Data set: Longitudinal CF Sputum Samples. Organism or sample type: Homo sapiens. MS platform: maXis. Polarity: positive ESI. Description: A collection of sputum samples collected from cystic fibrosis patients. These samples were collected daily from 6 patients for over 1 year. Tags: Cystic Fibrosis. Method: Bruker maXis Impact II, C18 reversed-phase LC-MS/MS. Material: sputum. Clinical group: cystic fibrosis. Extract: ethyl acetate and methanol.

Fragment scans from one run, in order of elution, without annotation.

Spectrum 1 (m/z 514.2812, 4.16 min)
173.130 999
254.161 785
197.123 683
312.155 679
155.114 622
379.240 598
203.096 543
225.130 486
86.109 399
401.228 377

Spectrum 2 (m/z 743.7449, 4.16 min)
217.115 999
450.250 995
665.369 573
558.297 542
345.211 441
665.875 416
450.758 406
666.374 374
656.346 339
615.343 335

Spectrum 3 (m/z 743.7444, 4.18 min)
450.254 999
665.364 751
345.211 574
217.113 524
450.751 492
665.869 371
500.775 332
683.396 331
558.304 326
656.355 319

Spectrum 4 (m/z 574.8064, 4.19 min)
574.810 999
233.160 102
352.200 68
379.236 63
525.271 63
97.064 59
525.780 59
351.690 58
418.766 58
267.185 56

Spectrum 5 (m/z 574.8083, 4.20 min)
574.807 999
525.273 202
495.266 163
129.097 114
360.169 100
450.280 100
432.831 96
379.238 93
475.228 85
120.075 84

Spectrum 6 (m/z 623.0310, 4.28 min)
540.002 999
623.027 829
558.031 309
477.990 288
393.971 230
475.992 219
471.961 151
357.187 133
120.084 129
166.155 129

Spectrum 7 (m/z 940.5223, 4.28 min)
940.527 999
938.655 107
839.928 106
681.938 88
556.227 79
898.461 78
662.313 74
921.064 73
389.200 71
902.027 71

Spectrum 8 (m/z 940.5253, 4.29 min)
940.522 999
929.414 117
326.190 112
212.100 108
402.184 104
608.306 100
274.095 98
583.244 94
862.454 92
813.635 90

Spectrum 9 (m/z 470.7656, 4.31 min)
173.126 999
86.092 911
254.161 871
237.133 784
312.150 780
185.100 657
419.242 654
294.142 526
197.130 469
225.121 458

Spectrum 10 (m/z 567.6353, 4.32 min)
229.153 999
229.120 300
201.121 238
173.128 148
342.213 141
555.379 135
129.096 129
343.191 128
312.152 118
327.241 117

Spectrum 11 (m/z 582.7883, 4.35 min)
582.788 999
567.780 217
552.777 111
559.782 102
553.269 96
309.847 95
86.091 92
574.273 91
381.830 90
439.045 73

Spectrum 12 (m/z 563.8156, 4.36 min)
312.152 999
302.170 650
86.091 641
351.698 639
397.241 562
379.231 523
173.125 504
254.160 475
225.122 468
407.226 432

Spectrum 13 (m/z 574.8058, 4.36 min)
574.807 999
525.273 141
525.773 68
302.166 44
426.241 28
559.797 28
201.120 26
86.090 24
565.799 24
560.786 23

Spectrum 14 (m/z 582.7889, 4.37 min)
582.790 999
568.290 124
567.780 93
518.230 61
524.740 60
573.792 58
129.098 56
540.816 56
568.790 55
553.286 54

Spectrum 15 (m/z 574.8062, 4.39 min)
574.805 999
525.269 90
525.771 59
312.153 27
425.232 23
302.168 23
379.235 21
303.177 20
397.239 19
526.275 18

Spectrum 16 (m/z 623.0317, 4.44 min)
623.040 999
540.005 895
187.141 650
393.972 284
415.972 278
171.109 272
558.021 258
541.012 217
377.660 206
199.178 191

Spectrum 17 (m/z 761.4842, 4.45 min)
761.480 999
215.136 666
187.141 538
611.402 399
759.361 399
654.416 265
610.902 236
300.194 213
752.482 189
302.173 163

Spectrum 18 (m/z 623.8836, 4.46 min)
622.028 999
187.140 132
216.138 20
540.005 20

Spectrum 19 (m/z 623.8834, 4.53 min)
622.027 999
187.140 299
215.137 94
623.882 48
188.146 37
302.171 35
199.102 32
357.171 31
369.214 29
339.159 26

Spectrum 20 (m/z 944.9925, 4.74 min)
183.047 999
168.060 952
944.994 916
707.357 651
861.833 640
414.725 630
229.112 609
292.102 562
791.005 562
456.263 552

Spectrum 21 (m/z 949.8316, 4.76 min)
949.829 999
569.324 137
168.060 101
926.980 79
223.104 53
943.817 52
945.093 52
186.067 50
802.443 48
462.809 46

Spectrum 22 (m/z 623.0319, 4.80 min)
540.009 999
623.030 793
477.986 442
558.013 259
393.964 190
475.999 177
331.946 152
413.977 149
136.071 148
457.972 127

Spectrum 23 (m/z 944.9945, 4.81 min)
944.997 999
941.355 401
246.212 326
274.101 326
204.082 296
187.140 257
215.138 253
796.400 227
366.145 212
774.451 212

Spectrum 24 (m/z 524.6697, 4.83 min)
160.040 999
333.092 297
106.059 242
114.033 165
161.040 105
162.039 105
424.478 99
263.013 81
248.097 80
512.753 80

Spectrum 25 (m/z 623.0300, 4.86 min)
623.026 999
540.004 988
475.999 267
416.956 252
477.987 237
558.007 203
166.068 171
120.077 166
455.984 149
413.983 146

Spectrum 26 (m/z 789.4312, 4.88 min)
229.151 999
605.552 704
373.148 455
606.549 390
486.237 374
603.525 350
458.242 272
668.351 248
604.538 211
650.351 189

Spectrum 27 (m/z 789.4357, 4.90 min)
605.548 999
606.551 542
229.152 376
603.534 157
486.228 116
555.275 116
604.525 108
373.144 102
316.130 97
728.865 93

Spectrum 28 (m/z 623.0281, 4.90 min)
623.036 999
539.999 976
477.985 452
287.949 448
415.982 341
558.012 321
351.968 269
455.976 226
475.983 223
331.022 202

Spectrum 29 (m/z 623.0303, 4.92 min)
623.028 999
540.009 695
477.985 199
558.013 180
415.976 167
393.966 126
541.011 123
269.028 120
217.103 109
129.100 105

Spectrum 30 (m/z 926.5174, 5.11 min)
922.009 999
923.011 607
924.008 235
891.522 89
854.818 58
854.153 54
891.171 47
608.297 45
925.014 43
703.077 42

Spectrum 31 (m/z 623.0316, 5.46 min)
623.034 999
539.999 971
477.990 324
393.968 299
331.957 200
621.415 184
273.182 170
253.134 168
455.967 166
136.070 161

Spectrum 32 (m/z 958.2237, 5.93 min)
215.137 999
216.136 135
887.213 86
886.510 69
484.944 61
870.719 60
799.249 59
277.180 57
854.054 57
245.033 57

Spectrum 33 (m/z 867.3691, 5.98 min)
453.168 999
605.545 141
454.167 111
455.181 54
606.553 47
746.913 44
187.141 42
819.805 42
211.109 41
167.081 41

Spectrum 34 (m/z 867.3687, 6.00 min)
453.168 999
454.174 274
605.557 160
603.533 119
455.175 110
629.325 70
266.258 69
437.189 65
772.835 63
606.630 59

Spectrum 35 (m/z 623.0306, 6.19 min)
623.035 999
539.999 814
558.012 253
194.981 129
393.973 125
474.774 125
558.758 120
375.347 107
476.038 106
540.113 101

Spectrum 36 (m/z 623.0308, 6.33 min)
337.105 999
558.012 912
623.034 808
540.017 644
477.992 543
475.997 340
347.151 283
415.967 275
457.989 270
476.064 265

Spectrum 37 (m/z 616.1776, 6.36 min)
616.177 999
557.161 302
558.166 206
614.184 89
555.167 63
337.104 49
185.952 46
293.756 40
186.085 37
559.197 37

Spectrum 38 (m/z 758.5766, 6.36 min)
184.071 999
339.296 237
577.509 127
337.276 96
97.099 87
215.136 87
420.320 85
449.220 84
505.250 82
443.103 81

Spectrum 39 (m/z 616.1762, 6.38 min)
616.175 999
557.167 286
558.166 76
555.157 44
614.185 37
543.132 28
559.177 26
435.318 25
343.193 22
320.830 22

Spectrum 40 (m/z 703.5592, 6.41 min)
184.071 999
339.295 127
308.295 124
123.123 99
581.603 90
597.688 82
494.794 77
110.065 74
324.130 70
561.523 70

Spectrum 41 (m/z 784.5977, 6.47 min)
184.070 999
603.537 443
337.268 202
352.284 189
339.282 181
363.283 114
605.543 110
105.072 106
742.020 102
191.185 98

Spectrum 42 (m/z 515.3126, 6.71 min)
459.247 999
104.101 396
515.305 210
460.257 163
313.267 145
146.976 124
478.332 107
240.097 97
216.975 64
486.787 56

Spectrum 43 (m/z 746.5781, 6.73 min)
184.070 999
605.551 481
606.553 309
603.523 190
185.074 127
184.105 61
604.537 60
607.555 51
95.079 40
111.112 40

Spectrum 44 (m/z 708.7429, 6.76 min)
184.071 999
183.153 100
705.595 98
706.533 98
706.597 97
120.080 96
185.076 95
183.109 89
470.733 89
623.700 89

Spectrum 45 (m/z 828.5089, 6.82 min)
184.073 999
185.078 169
475.208 144
264.269 128
477.235 116
605.559 111
222.010 101
185.133 100
654.365 93
741.481 93

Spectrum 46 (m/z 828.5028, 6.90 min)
184.069 999
741.490 264
484.271 133
495.241 116
742.486 108
508.228 100
551.199 97
654.403 95
475.211 94
458.213 92

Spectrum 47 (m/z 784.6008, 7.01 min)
184.070 999
603.530 238
337.274 125
784.593 83
641.590 73
167.102 62
185.074 61
605.540 59
389.306 51
207.991 48

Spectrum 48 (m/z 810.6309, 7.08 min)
184.071 999
207.996 313
627.536 157
337.270 144
605.549 101
628.543 75
606.570 49
629.554 45
725.531 37
341.311 37

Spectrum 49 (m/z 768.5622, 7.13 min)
184.072 999
455.157 121
341.310 107
627.530 87
124.051 82
184.107 82
605.541 82
629.549 79
711.493 77
366.294 75

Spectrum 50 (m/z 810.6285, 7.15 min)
184.071 999
207.995 433
627.534 211
605.556 109
629.545 84
341.304 56
337.271 52
725.509 45
606.553 37
121.099 35

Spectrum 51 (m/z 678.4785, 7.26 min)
184.069 999
133.080 272
247.203 244
291.230 213
134.084 190
678.473 150
661.454 141
466.253 134
662.457 128
346.121 110

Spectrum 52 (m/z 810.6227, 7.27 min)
184.069 999
207.996 477
605.549 115
337.273 105
627.533 72
628.536 62
338.276 45
339.290 45
341.307 34
474.370 33

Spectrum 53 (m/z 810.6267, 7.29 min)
184.070 999
207.995 435
337.273 127
627.537 91
605.552 88
341.302 85
629.556 79
628.530 77
339.288 57
185.078 51

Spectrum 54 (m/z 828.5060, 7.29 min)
184.070 999
741.480 209
185.069 111
546.251 75
742.480 74
495.228 67
227.191 63
223.974 58
662.062 58
129.100 55

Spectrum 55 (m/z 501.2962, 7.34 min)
461.262 999
341.300 112
443.261 76
194.998 46
176.993 42
462.269 34
242.288 34
239.146 31
290.933 31
499.254 29

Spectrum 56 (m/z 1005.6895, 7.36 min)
524.370 999
525.377 166
526.371 122
546.352 79
605.545 50
133.100 34
961.436 32
919.565 31
205.085 30
630.618 30

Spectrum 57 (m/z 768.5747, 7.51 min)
184.071 999
768.578 357
766.583 166
629.552 134
577.526 100
627.530 95
578.511 83
631.558 80
213.142 79
625.514 77

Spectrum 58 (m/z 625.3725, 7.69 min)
622.029 999
623.028 388
520.513 178
264.273 105
265.277 83
366.133 82
261.071 81
505.849 79
383.145 76
263.071 73

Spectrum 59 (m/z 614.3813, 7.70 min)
138.051 999
264.268 877
168.062 525
520.507 470
186.072 387
204.085 333
366.141 243
502.496 243
521.508 185
265.266 168

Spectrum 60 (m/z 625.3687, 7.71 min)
622.026 999
264.268 281
623.029 234
558.012 120
383.167 106
266.272 88
265.140 82
616.384 80
204.075 79
274.087 75

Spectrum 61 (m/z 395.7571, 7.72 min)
343.195 999
361.202 635
98.980 337
190.959 313
149.021 287
362.204 278
184.071 256
155.007 247
216.976 217
332.215 217

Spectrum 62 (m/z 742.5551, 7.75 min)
184.070 999
605.550 555
603.533 547
604.539 92
601.522 89
265.251 62
109.095 57
279.263 52
245.222 42
606.542 40

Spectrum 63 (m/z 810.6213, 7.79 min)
184.071 999
207.997 247
337.274 111
627.529 92
605.556 57
628.530 40
339.286 29
185.071 28
475.372 24
209.000 23

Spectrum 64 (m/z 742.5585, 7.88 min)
184.070 999
605.549 476
603.533 376
604.537 116
601.534 84
95.081 70
265.251 69
109.097 59
602.537 47
267.268 44

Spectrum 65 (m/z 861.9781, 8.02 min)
603.530 999
604.535 508
520.512 313
605.550 280
184.067 232
204.085 213
366.134 211
715.270 183
601.516 145
602.513 145

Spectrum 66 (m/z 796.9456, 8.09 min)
184.069 999
366.140 361
794.599 344
204.088 148
367.142 124
735.527 102
138.050 87
168.065 85
608.571 76
337.270 69

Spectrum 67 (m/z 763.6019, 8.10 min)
184.071 999
577.514 126
185.075 123
579.516 45
264.269 40
101.065 33
760.582 31
580.512 28
81.062 27
95.079 27

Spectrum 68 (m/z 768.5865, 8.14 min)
184.071 999
709.514 224
768.584 140
710.516 82
164.006 76
146.979 59
563.538 55
631.580 53
629.546 47
766.553 37

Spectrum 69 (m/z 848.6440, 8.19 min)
184.071 999
807.990 133
295.972 86
645.622 82
185.077 77
547.343 76
583.524 76
575.485 73
661.598 73
137.127 72

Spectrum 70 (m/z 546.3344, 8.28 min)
375.168 999
319.108 222
431.235 153
393.176 147
376.182 146
509.280 96
233.110 92
193.124 81
215.131 78
263.039 77

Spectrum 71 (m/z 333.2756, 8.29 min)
224.126 999
195.088 186
194.076 81
150.088 75
109.070 57
110.092 57
152.099 41
99.005 35
136.106 34
224.181 33

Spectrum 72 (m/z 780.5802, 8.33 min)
184.070 999
361.274 324
387.287 295
389.301 207
639.566 128
392.281 119
337.278 97
642.591 88
146.979 84
307.302 80

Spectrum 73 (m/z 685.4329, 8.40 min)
184.071 999
685.434 946
440.204 71
255.117 69
451.267 67
207.017 66
235.136 64
297.975 62
311.141 59
135.120 56

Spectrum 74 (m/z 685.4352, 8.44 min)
685.429 999
184.071 489
683.420 73
361.183 66
535.856 57
113.055 56
161.126 54
459.350 53
658.642 51
354.326 50

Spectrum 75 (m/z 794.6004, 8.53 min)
184.071 999
606.550 676
605.551 519
607.552 189
794.600 122
735.527 110
185.073 81
341.304 76
265.249 61
791.631 50

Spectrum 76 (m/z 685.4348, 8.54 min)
685.434 999
184.070 566
553.331 105
435.333 62
665.474 55
608.397 53
497.278 49
195.111 48
406.376 46
253.107 46

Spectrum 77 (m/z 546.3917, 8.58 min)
374.381 999
375.379 497
119.084 457
392.382 255
155.005 198
393.386 192
546.384 143
263.126 123
331.335 120
184.070 111

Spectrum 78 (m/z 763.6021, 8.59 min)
184.071 999
577.517 116
185.072 103
578.521 61
186.073 43
763.600 35
760.578 33
265.262 31
264.267 31
204.085 28

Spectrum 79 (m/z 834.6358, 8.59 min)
184.071 999
361.270 479
776.594 312
207.995 290
653.553 188
768.595 149
474.368 147
627.544 142
605.552 135
577.514 126

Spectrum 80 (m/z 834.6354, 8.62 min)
184.070 999
361.275 386
747.500 298
748.501 241
777.595 236
653.539 196
832.578 183
362.272 182
651.540 178
207.994 163

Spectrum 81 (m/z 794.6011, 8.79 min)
184.071 999
606.552 473
605.549 433
607.557 132
794.598 68
735.530 68
352.284 59
736.531 50
185.074 49
267.265 41

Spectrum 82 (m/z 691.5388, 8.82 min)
184.070 999
550.521 477
551.525 258
185.075 170
688.448 108
551.317 92
167.135 88
289.205 83
191.106 82
309.281 82

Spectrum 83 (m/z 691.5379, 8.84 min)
184.070 999
550.520 410
551.516 177
126.029 67
169.083 63
105.104 56
185.092 56
184.124 54
140.065 52
341.269 52

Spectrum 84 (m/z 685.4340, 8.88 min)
685.437 999
553.338 34
552.327 32
184.074 32
554.331 30
608.391 27
609.394 27
496.268 21
665.468 19
610.403 16

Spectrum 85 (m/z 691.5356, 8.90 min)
184.072 999
550.515 473
551.521 166
688.448 120
629.413 106
507.408 92
552.529 78
185.076 75
111.113 68
120.093 60

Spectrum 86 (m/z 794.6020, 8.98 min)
184.070 999
606.552 398
605.547 269
607.558 129
794.600 99
185.074 93
735.525 71
146.977 47
737.547 31
736.532 30

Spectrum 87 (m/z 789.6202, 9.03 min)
184.071 999
605.549 475
606.554 201
603.534 114
185.073 47
604.537 44
267.267 33
265.250 30
607.554 25
789.620 24

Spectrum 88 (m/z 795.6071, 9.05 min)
184.071 999
735.532 139
606.554 123
607.561 89
185.074 83
795.599 71
736.534 66
146.979 57
589.561 43
605.547 41

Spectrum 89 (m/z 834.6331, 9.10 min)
184.070 999
776.602 207
362.281 166
207.997 145
653.551 137
747.479 134
146.979 124
361.274 121
363.284 115
777.590 102

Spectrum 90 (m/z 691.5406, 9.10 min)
184.070 999
550.524 354
552.527 258
553.533 237
551.523 234
688.432 153
184.111 123
267.231 111
255.156 82
185.076 64

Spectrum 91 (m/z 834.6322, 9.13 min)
184.070 999
361.276 391
776.578 191
747.487 160
832.588 159
777.537 154
695.620 128
186.076 125
693.621 118
287.237 115

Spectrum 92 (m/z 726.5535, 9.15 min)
542.490 999
361.272 896
666.481 719
339.288 465
337.272 358
543.492 342
667.485 255
184.071 248
186.075 219
726.561 215

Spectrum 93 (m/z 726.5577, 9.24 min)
542.490 999
666.483 968
361.272 488
667.484 410
543.495 277
184.072 244
146.979 201
362.274 175
339.290 155
726.565 142

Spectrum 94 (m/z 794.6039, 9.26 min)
184.071 999
605.552 188
606.554 171
794.604 120
185.074 75
607.558 62
735.534 61
736.531 38
146.978 35
790.620 25

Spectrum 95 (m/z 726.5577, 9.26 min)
666.483 999
542.489 916
543.492 495
361.273 365
667.488 357
184.069 248
339.285 243
726.552 171
364.262 136
146.978 88

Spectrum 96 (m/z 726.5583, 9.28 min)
542.491 999
666.483 865
361.274 438
543.497 386
667.485 307
339.288 293
726.560 243
184.069 185
146.978 130
362.277 93

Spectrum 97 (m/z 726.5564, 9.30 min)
542.491 999
666.481 880
543.494 466
361.272 386
667.489 309
146.979 281
339.289 227
184.070 188
726.563 150
668.487 81

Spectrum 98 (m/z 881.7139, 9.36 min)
184.070 999
185.075 145
605.542 69
878.686 54
603.538 53
879.705 48
819.635 45
604.539 41
606.569 33
124.998 32

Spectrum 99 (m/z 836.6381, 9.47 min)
184.071 999
207.993 259
362.277 177
361.274 168
653.539 167
747.496 150
655.565 141
834.599 124
474.362 112
654.555 105

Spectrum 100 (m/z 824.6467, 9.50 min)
184.070 999
824.641 101
185.073 100
822.637 44
763.565 32
639.554 30
104.100 29
821.630 23
619.607 21
